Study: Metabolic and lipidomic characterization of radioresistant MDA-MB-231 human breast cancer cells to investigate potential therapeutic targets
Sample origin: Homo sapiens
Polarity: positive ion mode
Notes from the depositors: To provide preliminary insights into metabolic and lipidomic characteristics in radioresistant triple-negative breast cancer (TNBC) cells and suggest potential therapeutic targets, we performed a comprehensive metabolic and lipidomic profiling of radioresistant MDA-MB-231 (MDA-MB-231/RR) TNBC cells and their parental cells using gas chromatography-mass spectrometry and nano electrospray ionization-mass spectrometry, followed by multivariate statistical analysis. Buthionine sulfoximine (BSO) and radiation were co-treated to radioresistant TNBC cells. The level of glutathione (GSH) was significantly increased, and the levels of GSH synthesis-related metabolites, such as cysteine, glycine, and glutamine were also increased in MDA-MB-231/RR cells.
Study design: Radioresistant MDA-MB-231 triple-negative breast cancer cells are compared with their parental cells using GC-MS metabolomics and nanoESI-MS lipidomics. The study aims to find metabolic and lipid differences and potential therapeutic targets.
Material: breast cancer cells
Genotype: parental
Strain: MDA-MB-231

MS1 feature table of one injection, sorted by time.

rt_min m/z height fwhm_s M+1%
1.73 687.0 1.8e4 4 -
1.73 772.6 1.8e4 8 -
1.73 606.7 2.2e4 13 -
1.73 1041.6 1.8e4 1 83
1.73 1087.3 3.1e4 0 -
1.73 748.5 2.3e4 11 -
1.73 684.2 2.0e4 5 -
1.73 806.4 2.0e4 7 -
1.73 798.1 1.9e4 4 -
1.73 775.6 1.7e4 4 -
1.73 759.7 3.5e4 6 -
1.73 593.2 2.6e4 8 -
1.73 585.2 2.5e4 7 -
1.73 706.5 2.4e4 11 -
1.73 1014.5 2.3e4 4 -
1.73 744.4 1.8e4 7 66
1.74 612.0 2.7e4 6 -
1.74 1008.7 2.6e4 5 -
1.74 823.9 2.5e4 3 -
1.74 809.4 2.3e4 3 -
1.74 614.9 2.3e4 7 -
1.74 944.2 2.0e4 2 -
1.74 795.3 1.7e4 4 -
1.74 626.2 2.0e4 1 -
1.74 677.1 1.9e4 7 -
1.74 719.9 1.8e4 3 -
1.74 686.0 1.8e4 7 -
1.74 895.7 2.6e4 15 -
1.74 600.0 1.9e4 1 -
1.74 817.9 3.2e4 6 -
1.74 747.6 1.9e4 5 -
1.74 565.1 1.7e4 6 -
1.74 960.4 1.7e4 2 -
1.74 579.1 3.1e4 3 59
1.74 775.3 2.7e4 9 -
1.74 748.5 2.6e4 7 -
1.74 776.2 2.4e4 9 -
1.74 614.5 2.0e4 3 -
1.74 769.5 1.9e4 2 -
1.74 632.5 1.8e4 1 -
1.75 818.1 3.3e4 5 -
1.75 895.7 2.7e4 13 -
1.75 791.1 2.3e4 9 -
1.75 627.5 2.1e4 7 -
1.75 811.4 2.1e4 16 -
1.75 780.5 1.8e4 9 -
1.75 593.9 2.7e4 6 -
1.75 721.4 2.6e4 8 -
1.75 1168.4 2.2e4 6 108
1.75 1037.4 1.7e4 3 -
1.75 611.6 3.0e4 6 -
1.75 562.7 2.2e4 1 -
1.75 719.3 1.7e4 7 -
1.75 735.6 1.7e4 8 -
1.75 791.5 2.1e4 5 -
1.75 564.3 2.1e4 10 -
1.75 792.1 2.0e4 1 -
1.75 677.0 1.8e4 3 64
1.75 685.2 1.7e4 5 -
1.75 894.4 1.7e4 1 -
1.75 1015.4 1.7e4 4 -
1.75 985.9 1.7e4 1 -
1.76 785.0 3.3e4 5 -
1.76 1042.6 2.2e4 5 -
1.76 643.4 1.8e4 1 -
1.76 640.9 2.2e4 2 -
1.76 504.5 2.2e4 5 -
1.76 623.8 1.8e4 4 -
1.76 1033.3 1.7e4 2 -
1.76 1168.0 2.5e4 1 -
1.76 537.1 2.1e4 5 -
1.76 831.8 2.0e4 11 -
1.76 959.9 2.0e4 5 -
1.76 809.1 1.8e4 3 -
1.76 607.6 2.3e4 4 -
1.76 706.7 1.9e4 1 -
1.76 523.1 1.9e4 1 -
1.76 792.5 1.9e4 2 -
1.76 746.5 3.5e4 9 -
1.76 834.9 2.2e4 5 -
1.76 826.0 2.0e4 1 67
1.76 599.5 1.8e4 3 -
1.77 627.0 3.3e4 5 -
1.77 579.9 3.2e4 3 47
1.77 746.7 2.9e4 1 -
1.77 608.1 2.8e4 6 -
1.77 480.6 2.1e4 9 -
1.77 591.2 1.8e4 5 -
1.77 684.3 1.7e4 1 61
1.77 795.3 1.7e4 3 -
1.77 703.4 2.5e4 5 -
1.77 504.6 1.9e4 6 -
1.77 845.8 1.8e4 1 -
1.77 563.3 3.5e4 6 -
1.77 1009.1 3.1e4 4 -
1.77 774.7 2.7e4 11 -
1.77 1084.9 2.1e4 1 -
1.77 796.4 2.0e4 4 -
1.77 812.5 1.9e4 22 -
1.77 616.3 1.8e4 1 -
1.77 676.2 1.7e4 10 -
1.77 759.4 3.5e4 16 -
1.77 762.5 2.9e4 5 62
1.77 985.3 2.5e4 6 93
1.77 684.1 2.0e4 9 -
1.77 626.1 2.0e4 4 -
1.77 776.1 1.9e4 6 -
1.77 827.6 1.8e4 3 71
1.77 685.1 1.8e4 3 -
1.77 1010.2 3.2e4 1 -
1.77 821.3 2.5e4 3 -
1.77 719.8 2.2e4 7 -
1.77 789.9 2.0e4 1 -
1.77 719.5 1.9e4 1 -
1.78 508.7 2.8e4 2 40
1.78 747.6 2.1e4 5 -
1.78 835.2 2.0e4 5 -
1.78 623.1 2.0e4 8 -
1.78 1034.8 1.8e4 10 -
1.78 623.4 1.7e4 2 -
1.78 790.2 3.2e4 5 -
1.78 817.2 3.1e4 10 -
1.78 1168.4 2.6e4 2 78
1.78 832.1 2.2e4 9 -
1.78 632.9 2.0e4 8 -
1.78 1072.0 2.0e4 7 -
1.78 616.7 1.9e4 14 -
1.78 639.9 1.9e4 8 -
1.78 748.3 1.7e4 4 -
1.78 793.4 1.7e4 5 -
1.78 1072.6 1.7e4 4 -
1.78 815.6 2.2e4 4 -
1.78 1041.5 2.1e4 6 70
1.78 829.0 2.4e4 2 -
1.78 522.9 2.0e4 10 -
1.78 598.8 1.9e4 17 -
1.79 1035.7 2.6e4 11 73
1.79 720.9 2.2e4 3 -
1.79 814.5 2.2e4 8 -
1.79 1169.2 2.0e4 6 -
1.79 944.1 1.9e4 5 -
1.79 768.7 1.8e4 2 -
1.79 792.1 1.7e4 2 -
1.79 1071.5 1.7e4 2 -
1.79 706.1 1.7e4 3 -
1.79 943.6 2.0e4 2 -
1.79 823.9 1.8e4 2 -
1.79 815.5 2.9e4 11 -
1.79 532.1 2.4e4 4 -
1.79 848.9 2.0e4 4 -
1.79 805.0 3.0e4 7 -
1.79 1036.5 2.2e4 13 -
1.79 1036.4 2.0e4 13 -
1.79 642.9 1.8e4 11 -
1.79 773.1 1.8e4 5 -
1.79 613.8 2.5e4 7 -
1.79 896.6 1.9e4 2 -
1.79 628.8 1.7e4 3 -
1.80 768.4 2.2e4 6 73
1.80 1034.1 1.9e4 4 -
1.80 484.9 1.8e4 6 -
1.80 826.2 1.7e4 2 -
1.80 784.7 2.6e4 1 -
1.80 822.9 2.5e4 7 -
1.80 704.3 2.2e4 5 -
1.80 626.4 2.2e4 1 -
1.80 768.4 2.1e4 5 76
1.80 677.3 1.8e4 2 -
1.80 762.0 2.7e4 1 -
1.80 810.5 2.2e4 9 -
1.80 640.8 2.2e4 11 -
1.80 607.1 2.0e4 5 -
1.80 836.5 1.7e4 3 -
1.80 592.7 3.3e4 3 -
1.80 805.4 2.5e4 4 64
1.80 1037.2 2.5e4 3 -
1.80 822.5 2.5e4 8 -
1.80 624.5 2.3e4 7 -
1.80 614.9 2.2e4 7 -
1.80 565.4 2.0e4 2 -
1.80 703.1 2.0e4 4 -
1.80 687.4 1.9e4 4 -
1.80 812.5 1.7e4 3 -
1.80 796.9 2.2e4 8 67
1.80 628.8 2.0e4 8 -
1.81 685.1 2.7e4 4 -
1.81 564.1 2.1e4 7 -
1.81 719.3 2.1e4 4 -
1.81 811.7 2.0e4 13 -
1.81 797.3 1.8e4 13 -
1.81 762.4 3.5e4 5 -
1.81 577.9 2.7e4 10 -
1.81 606.7 2.2e4 8 -
1.81 793.1 2.1e4 2 -
1.81 1070.4 1.9e4 7 90
1.81 763.1 1.9e4 2 75
1.81 633.2 1.8e4 1 -
1.81 808.8 1.7e4 1 -
1.81 794.4 2.1e4 5 -
1.81 826.0 1.8e4 6 70
